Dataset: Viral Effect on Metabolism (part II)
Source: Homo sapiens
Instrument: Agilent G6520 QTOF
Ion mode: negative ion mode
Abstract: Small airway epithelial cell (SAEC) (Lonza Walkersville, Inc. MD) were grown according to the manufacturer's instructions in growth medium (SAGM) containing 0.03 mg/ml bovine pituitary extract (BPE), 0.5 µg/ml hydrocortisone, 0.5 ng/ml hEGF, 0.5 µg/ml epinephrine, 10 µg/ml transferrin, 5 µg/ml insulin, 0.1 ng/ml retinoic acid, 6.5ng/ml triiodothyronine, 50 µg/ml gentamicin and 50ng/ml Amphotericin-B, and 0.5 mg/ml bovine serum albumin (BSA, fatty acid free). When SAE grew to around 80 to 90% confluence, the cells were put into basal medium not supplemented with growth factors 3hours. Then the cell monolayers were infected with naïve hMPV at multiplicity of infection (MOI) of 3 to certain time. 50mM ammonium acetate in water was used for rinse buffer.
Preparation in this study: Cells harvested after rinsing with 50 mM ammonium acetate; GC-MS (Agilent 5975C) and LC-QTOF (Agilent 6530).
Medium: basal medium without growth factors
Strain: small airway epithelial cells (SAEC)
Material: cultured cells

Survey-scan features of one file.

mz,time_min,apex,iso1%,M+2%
325.025,25.63,1.0e3,-,-
168.966,25.65,1.3e3,-,-
983.998,25.65,1.3e3,26,-
196.907,25.68,1.3e3,-,-
255.025,25.68,1.0e3,-,-
263.038,25.70,1.3e3,-,-
253.067,25.71,1.3e3,-,-
254.905,25.73,1.6e3,-,-
196.992,25.73,1.4e3,-,-
247.055,25.76,2.8e3,-,-
412.827,25.80,1.4e3,-,-
330.997,25.81,1.3e3,-,-
293.891,25.83,2.2e3,-,-
255.022,25.83,1.3e3,-,-
352.857,25.85,2.6e3,-,-
171.139,25.86,1.1e3,-,-
435.288,25.91,1.1e3,-,-
209.071,25.93,1.7e3,-,-
449.290,25.93,1.4e3,-,-
476.838,25.93,1.3e3,-,-
165.135,25.93,1.2e3,-,-
196.992,25.93,1.1e3,-,-
132.996,25.93,1.0e3,-,-
176.930,25.95,2.5e3,-,-
318.886,25.96,1.4e3,-,-
285.094,25.98,2.5e3,-,-
198.955,25.98,1.7e3,-,-
263.041,26.00,1.0e3,-,-
380.904,26.01,1.2e3,-,-
253.070,26.03,1.5e3,-,-
591.340,26.08,9.9e2,-,-
216.918,26.10,1.1e3,-,-
263.037,26.11,1.2e3,-,-
257.924,26.13,2.6e3,-,-
270.881,26.15,1.7e3,-,-
330.995,26.20,1.2e3,-,-
294.890,26.21,2.1e3,-,-
196.905,26.23,1.6e3,-,-
535.806,26.23,1.1e3,-,-
312.902,26.26,1.1e3,-,-
155.060,26.28,1.2e3,-,-
364.888,26.30,1.4e3,-,-
475.842,26.31,1.6e3,-,-
263.037,26.31,1.3e3,-,-
168.964,26.31,1.3e3,-,-
196.995,26.31,1.2e3,-,-
253.068,26.35,1.4e3,-,-
412.824,26.38,1.7e3,-,-
288.910,26.40,2.4e3,-,-
116.999,26.41,1.1e3,-,-
234.922,26.45,3.6e3,-,-
274.881,26.45,2.5e3,-,-
270.881,26.45,1.6e3,-,-
260.919,26.45,1.5e3,-,-
380.901,26.45,1.3e3,-,-
263.040,26.45,1.1e3,-,-
270.884,26.46,1.7e3,-,-
390.964,26.46,1.1e3,-,-
176.978,26.48,1.1e3,-,-
216.917,26.50,1.2e3,-,-
198.958,26.51,1.4e3,-,-
114.926,26.51,1.2e3,-,-
781.474,26.51,9.9e2,-,-
137.936,26.53,2.0e3,-,-
168.964,26.53,1.2e3,-,-
249.027,26.55,2.0e3,-,-
195.034,26.56,1.1e3,-,-
755.457,26.60,1.7e3,-,-
116.998,26.60,1.4e3,-,-
210.917,26.61,2.6e3,-,-
186.975,26.65,2.8e3,-,-
327.016,26.65,1.5e3,-,-
307.014,26.65,1.2e3,-,-
783.443,26.65,1.0e3,-,-
180.995,26.66,1.2e3,-,-
339.036,26.68,1.7e3,-,-
487.284,26.68,1.4e3,-,-
275.106,26.68,1.3e3,-,-
253.066,26.71,2.1e3,-,-
1034.988,26.71,1.4e3,-,-
271.078,26.71,1.2e3,-,-
650.413,26.71,1.2e3,-,-
957.971,26.71,1.1e3,-,-
232.181,26.71,1.0e3,-,-
276.222,26.73,3.2e3,-,-
490.310,26.73,1.3e3,-,-
451.311,26.73,1.0e3,-,-
330.996,26.75,1.8e3,-,-
627.361,26.75,1.1e3,-,-
485.269,26.75,1.0e3,-,-
297.201,26.75,1.0e3,-,-
489.281,26.76,2.0e3,-,-
625.396,26.76,1.7e3,-,-
495.288,26.76,1.2e3,-,-
312.987,26.78,2.5e3,-,-
475.301,26.78,2.3e3,-,-
286.047,26.78,1.4e3,-,-
515.270,26.78,1.4e3,-,-
603.348,26.78,1.2e3,-,-
287.221,26.78,1.2e3,-,-
313.236,26.78,1.1e3,-,-
756.457,26.78,1.0e3,-,-
599.378,26.80,3.0e3,36,-
365.229,26.80,2.5e3,-,-
624.404,26.80,1.6e3,-,-
663.351,26.80,1.2e3,-,-
538.327,26.80,1.1e3,-,-
665.337,26.80,1.1e3,-,-
571.243,26.80,1.0e3,-,-
582.369,26.81,3.4e3,-,-
174.059,26.81,3.3e3,-,-
230.989,26.81,3.0e3,-,-
344.993,26.81,2.2e3,-,-
499.275,26.81,1.7e3,-,-
415.280,26.81,1.4e3,-,-
773.466,26.81,1.2e3,-,-
621.353,26.81,1.1e3,-,-
473.282,26.83,3.6e3,42,-
591.335,26.83,3.2e3,61,-
318.261,26.83,3.2e3,-,-
565.324,26.83,1.8e3,-,-
271.081,26.83,1.4e3,-,-
205.054,26.83,1.4e3,-,-
143.108,26.83,1.4e3,-,-
495.282,26.83,1.3e3,-,-
293.176,26.83,1.2e3,-,-
517.286,26.83,1.2e3,-,-
511.287,26.83,1.2e3,-,-
291.215,26.83,1.0e3,-,-
773.471,26.83,1.0e3,-,-
450.313,26.85,3.1e3,36,-
1088.613,26.85,2.3e3,-,-
565.319,26.85,1.9e3,-,-
477.326,26.85,1.7e3,-,-
1120.573,26.85,1.5e3,-,-
301.236,26.85,1.4e3,-,-
566.314,26.85,1.4e3,-,-
584.333,26.85,1.3e3,45,-
232.178,26.85,1.2e3,-,-
563.349,26.85,1.2e3,-,-
457.286,26.85,1.2e3,-,-
492.321,26.85,1.1e3,-,-
429.264,26.85,1.0e3,-,-
1120.130,26.86,2.6e3,-,-
583.342,26.86,2.6e3,-,-
1088.315,26.86,2.0e3,-,-
347.212,26.86,2.0e3,-,-
236.180,26.86,1.7e3,-,-
445.286,26.86,1.5e3,-,-
406.248,26.86,1.5e3,-,-
757.424,26.86,1.2e3,-,-
563.356,26.86,1.1e3,-,-
237.093,26.86,1.1e3,-,-
359.203,26.86,1.1e3,-,-
1119.905,26.88,2.8e3,-,-
1120.243,26.88,2.6e3,-,-
497.287,26.88,2.1e3,-,-
1120.347,26.88,2.0e3,-,-
1088.705,26.88,2.0e3,-,-
448.269,26.88,2.0e3,-,-
423.276,26.88,1.9e3,-,-
1120.461,26.88,1.8e3,-,-
420.258,26.88,1.5e3,-,-
415.274,26.88,1.3e3,-,-
775.432,26.88,1.2e3,-,-
1008.127,26.88,1.2e3,-,-
478.314,26.88,1.2e3,-,-
1008.007,26.88,1.2e3,-,-
392.244,26.88,1.2e3,-,-
444.971,26.90,3.2e3,-,-
1120.022,26.90,2.7e3,-,-
364.238,26.90,2.3e3,-,-
430.973,26.90,2.3e3,-,-
436.282,26.90,1.3e3,-,-
464.295,26.90,1.1e3,-,-
617.358,26.90,9.8e2,-,-
649.342,26.90,9.7e2,-,-
544.964,26.91,2.3e3,-,-
477.331,26.91,1.8e3,-,-
180.993,26.91,1.4e3,-,-
199.171,26.91,1.3e3,-,-
625.390,26.91,1.2e3,-,-
263.103,26.91,1.1e3,-,-
594.963,26.93,2.7e3,-,-
494.969,26.93,2.2e3,-,-
608.383,26.93,1.9e3,-,-
480.971,26.93,1.8e3,-,-
499.282,26.93,1.7e3,-,-
530.966,26.93,1.6e3,-,-
418.254,26.93,1.6e3,-,-
460.307,26.93,1.6e3,-,-
404.233,26.93,1.3e3,-,-
513.284,26.93,1.1e3,-,-
644.957,26.95,2.6e3,-,-
487.284,26.95,2.4e3,50,-
120.034,26.95,2.2e3,-,-
500.656,26.95,1.5e3,-,-
236.177,26.95,1.3e3,-,-
117.000,26.95,1.3e3,-,-
601.346,26.95,1.2e3,-,-
621.355,26.95,1.1e3,-,-
775.434,26.95,1.1e3,-,-
383.121,26.95,1.1e3,-,-
461.293,26.96,3.6e3,41,81
304.171,26.96,2.0e3,-,-
253.067,26.96,2.0e3,-,-
210.920,26.96,1.9e3,-,-
345.001,26.96,1.9e3,-,-
192.070,26.96,1.8e3,-,-
235.113,26.96,1.2e3,-,-
420.264,26.96,1.1e3,-,-
446.281,26.96,1.1e3,-,-
178.984,26.96,1.1e3,-,-
278.156,26.96,1.1e3,-,-
593.334,26.98,1.2e3,-,-
389.266,26.98,1.2e3,-,-
361.193,26.98,1.1e3,-,-
436.280,26.98,1.1e3,-,-
580.960,26.98,1.1e3,-,-
271.031,27.00,2.9e3,-,-
489.286,27.00,2.0e3,-,-
241.217,27.00,1.8e3,-,-
249.975,27.00,1.7e3,-,-
437.271,27.00,1.4e3,-,-
391.250,27.01,2.4e3,-,-
432.265,27.01,2.1e3,-,-
437.264,27.01,1.4e3,-,-
635.363,27.01,1.2e3,-,-
663.341,27.01,1.2e3,-,-
401.287,27.01,1.2e3,-,-
293.177,27.03,1.8e3,-,-
253.218,27.03,1.4e3,-,-
464.290,27.03,1.2e3,-,-
489.291,27.05,1.8e3,-,-
470.255,27.05,1.7e3,-,-
311.170,27.05,1.5e3,-,-
477.327,27.05,1.5e3,-,-
254.022,27.05,1.4e3,-,-
225.043,27.05,9.8e2,-,-
297.157,27.06,2.0e3,-,-
261.128,27.06,1.3e3,-,-
278.152,27.06,1.0e3,-,-
431.274,27.08,1.2e3,-,-
271.078,27.10,1.4e3,-,-
419.269,27.10,1.3e3,-,-
414.253,27.11,2.1e3,-,-
462.289,27.13,1.4e3,-,-
195.036,27.13,1.3e3,-,-
268.156,27.13,1.1e3,-,-
253.070,27.15,2.3e3,-,-
361.188,27.15,1.1e3,-,-
350.109,27.15,1.1e3,-,-
196.995,27.16,2.4e3,-,-
351.095,27.16,1.9e3,-,-
423.093,27.16,1.0e3,-,-
474.288,27.18,1.1e3,-,-
262.075,27.20,1.4e3,-,-
610.350,27.20,1.2e3,-,-
347.211,27.21,1.5e3,-,-
501.665,27.21,1.3e3,48,-
255.023,27.21,1.2e3,-,-
130.993,27.21,1.1e3,-,-
334.142,27.21,1.0e3,-,-
173.077,27.23,1.2e3,-,-
286.101,27.23,1.1e3,-,-
365.111,27.25,1.3e3,-,-
415.272,27.25,1.0e3,-,-
514.673,27.26,2.0e3,-,-
344.996,27.28,1.6e3,-,-
1030.354,27.28,1.0e3,-,-
341.030,27.30,1.3e3,-,-
180.997,27.30,1.3e3,-,-
255.026,27.30,1.2e3,-,-
220.066,27.31,1.8e3,-,-
234.922,27.31,1.7e3,-,-
237.091,27.33,1.2e3,-,-
291.102,27.35,1.5e3,-,-
318.148,27.35,1.3e3,-,-
196.904,27.35,1.0e3,-,-
269.247,27.35,9.8e2,-,-
297.157,27.36,1.3e3,-,-
277.055,27.36,1.1e3,-,-
236.173,27.38,1.2e3,-,-
254.026,27.38,1.1e3,-,-
263.041,27.40,1.7e3,-,-
365.236,27.40,1.5e3,-,-
450.312,27.45,1.1e3,-,-
445.287,27.45,9.9e2,-,-
297.151,27.46,9.8e2,-,-
327.016,27.50,2.0e3,-,-
194.934,27.51,2.5e3,-,-
583.343,27.53,1.5e3,-,-
462.283,27.53,1.1e3,-,-
195.035,27.55,1.6e3,-,-
132.997,27.56,1.7e3,-,-
337.235,27.56,1.5e3,-,-
473.285,27.58,1.6e3,-,-
286.100,27.58,1.1e3,-,-
316.061,27.58,1.0e3,-,-
415.264,27.58,9.8e2,-,-
318.262,27.60,9.8e2,-,-
234.924,27.63,1.8e3,-,-
263.041,27.63,1.5e3,-,-
417.264,27.65,1.0e3,-,-
327.018,27.66,1.6e3,-,-
487.285,27.66,1.1e3,-,-
361.193,27.66,9.8e2,-,-
275.106,27.68,1.7e3,-,-
352.036,27.70,1.1e3,-,-
326.021,27.70,1.0e3,-,-
463.290,27.75,1.5e3,-,-
214.914,27.75,1.1e3,-,-
263.103,27.75,1.0e3,-,-
460.304,27.75,9.8e2,-,-
291.103,27.76,1.1e3,-,-
194.937,27.78,2.5e3,-,-
192.904,27.78,1.2e3,-,-
356.994,27.78,1.1e3,-,-
341.025,27.78,1.1e3,-,-
383.118,27.78,1.0e3,-,-
276.050,27.78,9.8e2,-,-
463.287,27.81,1.4e3,-,-
255.024,27.81,1.2e3,-,-
345.088,27.83,1.7e3,-,-
316.064,27.90,1.0e3,-,-
253.217,27.91,1.9e3,-,-
254.021,27.91,1.2e3,-,-
369.103,27.91,1.0e3,-,-
334.145,27.93,1.1e3,-,-
261.126,27.96,1.3e3,-,-
344.996,27.96,1.3e3,-,-
112.986,27.96,9.9e2,-,-
418.252,27.98,1.3e3,-,-
248.051,27.98,1.2e3,-,-
327.015,28.00,2.0e3,-,-
271.081,28.00,1.7e3,-,-
417.271,28.00,1.0e3,-,-
365.235,28.01,1.2e3,-,-
276.049,28.01,1.1e3,-,-
352.856,28.03,1.1e3,-,-
583.341,28.03,1.0e3,-,-
263.038,28.05,1.8e3,-,-
205.054,28.06,1.8e3,-,-
225.077,28.06,1.4e3,-,-
236.175,28.06,1.1e3,-,-
214.915,28.08,1.2e3,-,-
361.190,28.08,1.1e3,-,-
194.907,28.11,1.8e3,-,-
463.291,28.11,1.2e3,-,-
248.052,28.11,1.0e3,-,-
268.157,28.11,9.8e2,-,-
307.012,28.13,1.6e3,-,-
310.905,28.13,1.4e3,-,-
194.978,28.13,1.0e3,-,-
254.023,28.13,1.0e3,-,-
297.151,28.16,1.1e3,-,-
311.169,28.16,1.1e3,-,-
255.026,28.16,9.9e2,-,-
274.052,28.18,2.3e3,-,-
408.279,28.20,1.2e3,-,-
391.242,28.20,1.0e3,-,-
174.956,28.21,3.1e3,-,-
191.020,28.23,1.8e3,-,-
255.022,28.23,1.0e3,-,-
194.906,28.28,1.7e3,-,-
365.253,28.30,1.1e3,-,-
263.043,28.31,1.9e3,-,-
286.101,28.31,1.3e3,-,-
417.267,28.31,1.1e3,-,-
476.321,28.31,1.0e3,-,-
253.070,28.35,2.3e3,-,-
391.246,28.35,1.1e3,-,-
210.929,28.36,1.6e3,-,-
609.355,28.36,1.3e3,57,-
291.101,28.36,1.2e3,-,-
304.169,28.36,1.1e3,-,-
475.298,28.36,1.1e3,-,-
230.988,28.38,2.5e3,-,-
459.310,28.38,1.6e3,-,-
225.078,28.38,1.3e3,-,-
461.296,28.40,1.3e3,-,-
263.042,28.43,2.0e3,-,-
307.011,28.45,1.6e3,-,-
195.034,28.46,1.2e3,-,-
286.047,28.46,1.1e3,-,-
356.993,28.48,1.2e3,-,-
391.242,28.48,1.1e3,-,-
234.923,28.51,1.3e3,-,-
248.051,28.51,1.2e3,-,-
195.038,28.51,1.2e3,-,-
254.022,28.53,9.9e2,-,-
473.287,28.55,1.3e3,-,-
211.067,28.55,1.1e3,-,-
271.082,28.58,1.6e3,-,-
255.026,28.60,1.2e3,-,-
211.064,28.61,1.1e3,-,-
194.979,28.63,1.0e3,-,-
461.291,28.66,1.4e3,-,-
234.050,28.66,9.9e2,-,-
291.106,28.70,1.2e3,-,-
